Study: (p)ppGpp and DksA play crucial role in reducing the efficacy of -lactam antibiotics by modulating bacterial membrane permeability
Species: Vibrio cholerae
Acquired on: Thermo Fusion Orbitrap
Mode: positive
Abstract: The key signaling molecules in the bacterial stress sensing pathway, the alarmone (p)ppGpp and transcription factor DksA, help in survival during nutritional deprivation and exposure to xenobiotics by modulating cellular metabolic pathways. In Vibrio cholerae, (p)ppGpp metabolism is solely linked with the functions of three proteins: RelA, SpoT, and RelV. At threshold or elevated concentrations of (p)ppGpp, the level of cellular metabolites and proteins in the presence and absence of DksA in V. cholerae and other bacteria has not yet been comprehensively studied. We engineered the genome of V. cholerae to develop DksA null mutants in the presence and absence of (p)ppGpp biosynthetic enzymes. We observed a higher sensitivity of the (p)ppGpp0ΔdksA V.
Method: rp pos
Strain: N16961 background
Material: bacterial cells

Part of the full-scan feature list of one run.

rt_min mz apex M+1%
11.21 313.1773 3.7e4 -
11.21 742.5760 1.7e4 -
11.21 749.5161 1.7e4 -
11.24 746.5004 2.5e4 -
11.24 339.2894 2.4e4 -
11.24 682.4419 2.4e4 -
11.24 495.4410 2.1e4 -
11.24 345.7315 1.9e4 -
11.24 349.7071 1.9e4 -
11.24 736.8421 1.8e4 -
11.24 371.7385 1.7e4 -
11.24 317.1411 1.1e4 -
11.24 628.2669 1.0e4 -
11.24 267.0328 9.2e3 -
11.27 129.0303 4.4e4 -
11.27 283.2031 3.1e4 -
11.27 732.5547 3.1e4 -
11.27 934.6417 2.5e4 40
11.27 745.4995 2.3e4 -
11.27 785.4627 1.4e4 -
11.27 798.5334 1.1e4 -
11.27 121.0165 8.2e3 -
11.30 363.1965 3.4e4 -
11.30 371.2591 2.9e4 -
11.30 364.7309 2.5e4 -
11.30 751.5183 2.5e4 -
11.30 385.1784 2.0e4 -
11.30 437.3601 1.8e4 -
11.30 749.8662 1.4e4 -
11.30 450.8153 1.4e4 -
11.30 312.3262 1.2e4 -
11.30 356.2355 1.0e4 -
11.33 496.3845 4.7e4 -
11.33 457.3137 4.6e4 -
11.33 501.3399 4.1e4 -
11.33 707.4912 3.8e4 -
11.33 355.2818 3.8e4 -
11.33 597.4576 3.7e4 29
11.33 540.4112 3.1e4 -
11.33 311.1642 3.1e4 -
11.33 386.7326 2.0e4 47
11.33 350.3266 1.8e4 -
11.33 790.5890 1.4e4 -
11.33 710.4971 1.3e4 -
11.33 151.0965 1.0e4 -
11.36 413.2874 4.3e4 -
11.36 179.0703 4.0e4 -
11.36 452.3583 3.9e4 -
11.36 370.7580 3.8e4 -
11.36 408.3321 3.7e4 -
11.36 299.2007 2.1e4 -
11.36 333.3000 1.4e4 -
11.39 522.4599 2.0e4 -
11.39 285.2214 1.5e4 -
11.39 310.3105 1.4e4 -
11.39 285.1912 1.0e4 -
11.39 257.1900 9.3e3 -
11.42 350.7150 4.8e4 48
11.42 498.4881 4.1e4 -
11.42 378.3348 3.3e4 -
11.42 356.3159 2.1e4 -
11.42 708.4721 1.6e4 78
11.42 342.7262 1.6e4 54
11.42 351.2507 1.4e4 -
11.42 240.1651 8.2e3 -
11.42 215.1642 6.6e3 -
11.45 675.4230 4.6e4 51
11.45 653.4407 1.8e4 -
11.48 480.5504 2.8e4 32
11.48 275.2370 2.6e4 -
11.48 475.2821 2.2e4 -
11.48 120.9807 1.2e4 -
11.48 237.2213 7.2e3 -
11.48 259.0664 7.1e3 -
11.51 711.4543 2.7e4 -
11.51 368.4251 2.6e4 -
11.51 467.2441 2.2e4 -
11.51 151.0452 1.2e4 -
11.51 722.5510 9.4e3 -
11.54 722.6592 1.2e4 -
11.54 712.4462 1.1e4 -
11.54 144.1383 7.2e3 -
11.57 727.5077 4.8e4 90
11.57 743.4822 3.8e4 70
11.57 523.6006 2.6e4 -
11.57 800.4754 2.0e4 -
11.57 750.9926 2.0e4 71
11.57 416.7456 2.0e4 -
11.57 485.8430 1.9e4 73
11.57 379.7349 1.7e4 -
11.57 370.7484 1.6e4 -
11.57 742.5252 1.5e4 -
11.57 816.4475 1.4e4 -
11.57 385.2262 9.5e3 -
11.60 88.9911 1.3e4 -
11.60 586.5404 1.2e4 -
11.60 760.4868 1.1e4 -
11.60 172.9788 1.1e4 -
11.60 755.4831 1.0e4 -
11.60 105.0398 9.9e3 -
11.60 125.0390 7.6e3 -
11.63 530.4316 2.7e4 -
11.63 686.4386 1.1e4 -
11.63 167.1067 9.4e3 -
11.66 406.3293 4.4e4 -
11.66 704.4872 2.7e4 -
11.66 468.4778 1.5e4 -
11.66 382.3319 1.5e4 -
11.66 589.5194 9.7e3 -
11.68 721.6461 4.7e4 -
11.68 723.5144 4.5e4 -
11.68 458.3623 3.1e4 -
11.68 458.2331 2.7e4 -
11.68 761.4879 2.6e4 -
11.68 716.2827 2.4e4 -
11.68 257.2476 2.4e4 -
11.68 443.1987 2.3e4 -
11.68 420.3316 2.1e4 -
11.68 341.2683 2.1e4 -
11.68 418.3530 2.1e4 -
11.68 674.4747 1.9e4 -
11.68 706.5390 1.6e4 -
11.68 690.5998 1.5e4 -
11.68 431.2803 1.2e4 -
11.71 419.2294 4.8e4 -
11.71 441.2003 3.9e4 -
11.71 724.5179 3.6e4 -
11.71 430.2012 3.3e4 -
11.71 401.2480 3.1e4 -
11.71 685.4356 2.7e4 -
11.71 353.6717 2.3e4 -
11.71 721.5022 2.3e4 -
11.71 429.2402 1.8e4 -
11.71 437.1936 1.1e4 -
11.74 550.8628 3.7e4 63
11.74 287.2369 2.9e4 -
11.74 466.3504 2.9e4 -
11.74 421.2536 2.6e4 -
11.74 647.4644 2.4e4 43
11.74 411.2250 2.4e4 -
11.74 556.8927 1.9e4 -
11.74 559.5175 1.8e4 -
11.74 421.3288 1.7e4 -
11.74 677.4813 1.6e4 -
11.74 680.4811 1.3e4 -
11.77 584.4732 4.4e4 -
11.77 340.3573 4.3e4 -
11.77 589.4287 3.2e4 -
11.77 628.4993 2.8e4 -
11.77 134.9587 2.1e4 -
11.77 633.4548 2.0e4 -
11.77 672.5259 1.5e4 -
11.77 567.4467 1.2e4 -
11.77 388.3420 1.2e4 -
11.77 407.3327 1.1e4 -
11.77 302.1445 9.9e3 -
11.80 413.3238 4.5e4 -
11.80 385.7246 4.5e4 -
11.80 452.3946 4.3e4 25
11.80 545.4025 4.0e4 -
11.80 408.3685 2.8e4 -
11.80 479.3942 2.7e4 -
11.80 369.2976 2.5e4 -
11.80 391.3418 2.0e4 -
11.80 727.5077 1.9e4 85
11.80 379.7348 1.7e4 -
11.80 744.4876 1.7e4 -
11.80 537.5356 1.6e4 -
11.80 336.6993 1.4e4 -
11.83 766.5357 3.9e4 45
11.83 485.8429 2.6e4 70
11.83 752.0000 2.3e4 -
11.83 750.0130 2.1e4 -
11.83 745.4995 2.1e4 -
11.83 707.5057 2.0e4 -
11.83 750.9932 1.9e4 -
11.83 416.7454 1.7e4 -
11.83 678.4701 1.5e4 -
11.83 363.7229 1.5e4 -
11.83 233.1148 1.3e4 -
11.83 824.4414 1.1e4 -
11.86 785.4635 4.6e4 49
11.86 370.7579 4.4e4 64
11.86 800.4749 4.3e4 50
11.86 760.4863 4.1e4 -
11.86 790.4461 3.2e4 49
11.86 754.4793 2.8e4 51
11.86 70.9806 2.6e4 -
11.86 168.9804 2.2e4 -
11.86 787.4801 2.0e4 -
11.86 802.4913 1.9e4 55
11.86 151.0452 1.6e4 -
11.86 741.4678 1.6e4 -
11.86 762.5030 1.5e4 -
11.86 419.7146 1.4e4 -
11.86 784.4972 1.4e4 -
11.86 364.7308 1.2e4 -
11.86 267.0327 1.1e4 -
11.86 822.4571 9.9e3 -
11.86 415.1828 9.5e3 -
